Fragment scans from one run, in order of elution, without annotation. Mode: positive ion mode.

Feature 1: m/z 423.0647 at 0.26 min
m/z        相対強度
366.1096   13.5
365.1061   100.0
203.0529   53.0
185.0421   20.5

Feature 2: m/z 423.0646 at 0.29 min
m/z        相対強度
366.1088   13.4
365.1057   100.0
203.0524   52.9
185.0425   18.8

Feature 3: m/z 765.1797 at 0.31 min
m/z        相対強度
423.0637   10.5
366.1097   13.3
365.1057   100.0

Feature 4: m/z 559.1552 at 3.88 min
m/z        相対強度
316.0815   9.4
208.0615   18.6
190.0508   42.3
163.0569   13.8
162.0551   100.0

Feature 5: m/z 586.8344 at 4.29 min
m/z        相対強度
481.2658   50.7
437.2393   94.3
393.2069   64.8
305.1547   49.3
261.1301   80.7
177.1136   81.5
133.0916   47.6
89.0607    100.0

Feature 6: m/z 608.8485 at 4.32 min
m/z        相対強度
481.2701   35.5
437.2384   71.0
394.2127   38.0
393.2070   65.2
349.1854   50.4
305.1525   43.8
287.1472   29.7
261.1285   55.4
239.1492   35.9
217.0985   41.6
195.1191   36.9
177.1109   71.7
137.0609   41.3
133.0851   100.0
89.0603    72.1

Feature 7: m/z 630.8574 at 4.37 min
m/z        相対強度
437.2329   49.5
393.2089   47.5
349.1804   33.5
333.0668   47.5
305.1573   19.2
261.1308   17.2
243.1266   26.9
217.1036   16.0
177.1122   39.0
146.0666   17.6
133.0864   100.0
89.0605    38.8

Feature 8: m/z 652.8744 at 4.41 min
m/z        相対強度
569.3201   10.6
526.2862   11.1
525.2821   10.3
481.2607   23.0
437.2372   28.6
393.2132   25.1
349.1790   19.3
331.1743   10.1
305.1678   9.9
287.1469   10.3
283.1737   12.3
207.0678   11.7
195.1218   10.1
177.1132   35.5
173.0797   10.6
155.0665   12.6
137.0608   10.1
133.0850   100.0
131.0680   11.3
113.0613   22.7
89.0602    57.0

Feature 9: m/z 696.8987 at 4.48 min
m/z        相対強度
569.3111   29.6
525.3020   25.0
482.2609   13.7
481.2580   36.0
437.2281   30.9
393.2112   18.3
349.1819   23.8
305.1536   14.3
283.1713   13.6
261.1348   13.3
221.1363   12.2
217.0985   16.0
177.1112   60.2
137.0613   16.9
135.0735   11.9
133.0855   100.0
129.0578   11.6
113.0611   11.7
89.0607    74.3

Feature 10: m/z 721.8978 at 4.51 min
m/z        相対強度
721.8900   100.0
719.3864   21.8
718.8848   31.6
718.3840   22.5
718.3336   7.5
569.3100   10.1
525.2918   17.6
481.2677   11.4
437.2405   13.5
437.2092   8.0
393.2155   8.7
349.1848   9.0
305.1617   10.9
177.1123   34.6
144.0778   10.9
133.0856   47.3
89.0585    23.8

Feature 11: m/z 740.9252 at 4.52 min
m/z        相対強度
613.3429   14.4
569.3167   18.4
525.2876   16.9
482.2669   11.9
481.2598   42.3
464.2623   11.5
437.2389   20.9
437.2192   17.1
419.2343   18.8
394.2177   13.8
393.2059   18.8
375.2019   15.3
349.1865   22.4
305.1507   15.3
287.1467   16.1
283.1827   16.5
239.1430   11.8
177.1113   50.0
173.0818   12.3
144.0760   16.9
133.0869   100.0
89.0593    58.4

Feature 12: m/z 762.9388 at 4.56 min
m/z        相対強度
569.3137   17.2
525.2908   32.7
481.2619   27.1
463.2599   12.4
463.1840   36.4
437.2318   22.2
419.2264   17.5
393.2076   14.3
371.2245   16.9
349.1844   17.1
327.2001   16.1
305.1542   30.2
287.1501   12.1
283.1775   22.8
261.1317   13.5
239.1493   13.8
221.1387   17.2
177.1115   41.7
175.0997   14.0
133.0867   100.0
89.0607    26.7
87.0427    14.7

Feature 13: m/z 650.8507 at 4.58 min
m/z        相対強度
610.3363   5.2
594.3309   17.1
463.2541   9.7
399.2030   5.7
365.2199   18.6
337.2216   20.7
300.1882   20.2
252.1394   12.3
245.1318   5.2
231.1159   20.2
230.1135   100.0
217.1356   6.0
213.0879   6.6
207.0656   10.4
201.1232   44.6
183.1522   6.2
173.1301   24.6
162.0568   5.8
155.0794   8.9
136.0768   6.8
133.0603   5.2
70.0660    6.6

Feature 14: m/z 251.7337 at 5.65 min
m/z        相対強度
209.1503   9.6
134.0675   12.7
133.0649   100.0
105.0691   11.7

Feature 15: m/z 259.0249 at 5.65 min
m/z        相対強度
189.0556   4.3
167.0248   5.5
149.0126   9.0
134.0695   11.4
133.0646   100.0
131.0008   12.1
105.0692   7.2

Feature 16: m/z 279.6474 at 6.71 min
m/z        相対強度
240.0986   46.0
216.9802   20.5
198.9652   15.9
190.9617   8.3
189.0501   8.1
184.0737   100.0
181.0273   13.8
180.9582   16.2
172.9514   12.1
166.0630   9.0
162.9484   12.6
154.9429   15.0
150.0364   7.3
146.9965   8.1
139.0262   6.8
136.9331   16.0
131.0461   6.8
131.0035   17.1
125.0003   74.5
118.9193   10.3
104.1063   19.9
86.0951    8.5

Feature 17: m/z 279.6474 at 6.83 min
m/z        相対強度
258.0417   4.8
240.1017   7.2
228.9769   13.3
216.9785   25.7
210.9686   8.3
198.9681   13.9
190.9642   9.5
185.0768   5.5
184.0734   100.0
180.9579   22.4
172.9509   12.9
162.9473   10.6
154.9412   20.3
149.0130   14.2
139.0321   8.7
136.9313   15.2
131.0016   20.2
125.0000   20.4
118.9213   7.6
112.9919   18.9
104.1071   38.1
86.0973    9.8

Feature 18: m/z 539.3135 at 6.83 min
m/z        相対強度
539.3137   8.4
502.3295   12.0
484.2521   15.2
483.2489   100.0
473.1963   10.1
337.2742   16.5
337.2061   5.8
184.0736   7.8
146.9814   16.9
104.1070   44.7
86.0976    4.6

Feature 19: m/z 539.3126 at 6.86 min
m/z        相対強度
537.2991   9.7
484.2534   15.2
483.2488   100.0
337.2756   11.0
184.0703   4.8
164.9851   5.4
146.9823   22.7
104.1081   17.7
86.0972    4.8

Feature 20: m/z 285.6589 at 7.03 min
m/z        相対強度
216.9796   50.5
210.9691   11.9
201.0543   19.5
190.9645   16.4
184.0720   100.0
180.9556   27.3
172.9503   9.5
167.0231   9.5
154.9421   19.4
149.0148   25.5
131.0003   35.4
125.0006   17.8
118.9223   12.9
112.9893   23.2
104.1063   26.8

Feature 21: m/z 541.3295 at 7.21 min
m/z        相対強度
541.3263   6.6
539.3195   100.0
486.2607   6.4
485.2651   48.7
339.2911   8.9
146.9810   8.8
104.1073   15.9

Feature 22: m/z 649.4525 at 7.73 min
m/z        相対強度
649.4492   100.0
647.4531   1.5
346.2715   11.0
184.0735   2.8
133.0856   3.5

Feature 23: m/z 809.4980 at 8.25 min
m/z        相対強度
809.4868   100.0
807.9909   6.1
807.4913   5.7
806.9847   12.6
806.4688   6.9
310.2871   23.2
309.2787   75.7
184.0709   9.9
133.0843   10.6

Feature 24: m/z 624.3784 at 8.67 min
m/z        相対強度
624.3776   4.1
622.0288   100.0
558.0171   4.4
540.0064   11.2
477.9907   4.3

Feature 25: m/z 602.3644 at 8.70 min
m/z        相対強度
602.3624   100.0
599.3666   3.1
310.2809   5.9
309.2790   30.1
265.2555   2.1
133.0860   1.9
111.0465   1.6

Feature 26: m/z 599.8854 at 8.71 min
m/z        相対強度
393.2082   6.1
310.2808   14.3
309.2804   100.0
133.0852   8.6

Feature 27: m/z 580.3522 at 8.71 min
m/z        相対強度
580.3497   100.0
391.1989   1.4
310.2806   6.6
309.2785   25.2
133.0843   1.8
95.0866    1.4

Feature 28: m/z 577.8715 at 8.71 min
m/z        相対強度
310.2814   21.8
309.2783   100.0
265.2508   4.5
133.0873   4.9

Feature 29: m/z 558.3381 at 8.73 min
m/z        相対強度
558.3382   100.0
555.3227   1.8
479.2493   1.4
310.2800   7.6
309.2799   27.2
99.0438    2.0

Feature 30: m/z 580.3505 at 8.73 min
m/z        相対強度
580.3504   100.0
310.2846   5.2
309.2782   40.3

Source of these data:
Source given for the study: food metagenome
Instrument: maXis
Preparation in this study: Standard ethanol extraction of food; C18 reversed-phase UHPLC, Bruker maXis Impact, positive polarity LC-MS/MS.
Method: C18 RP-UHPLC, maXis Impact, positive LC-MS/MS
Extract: ethanol
Material: Corn_flakes_NFS
Project: GFOP - Food - Plate13 complex
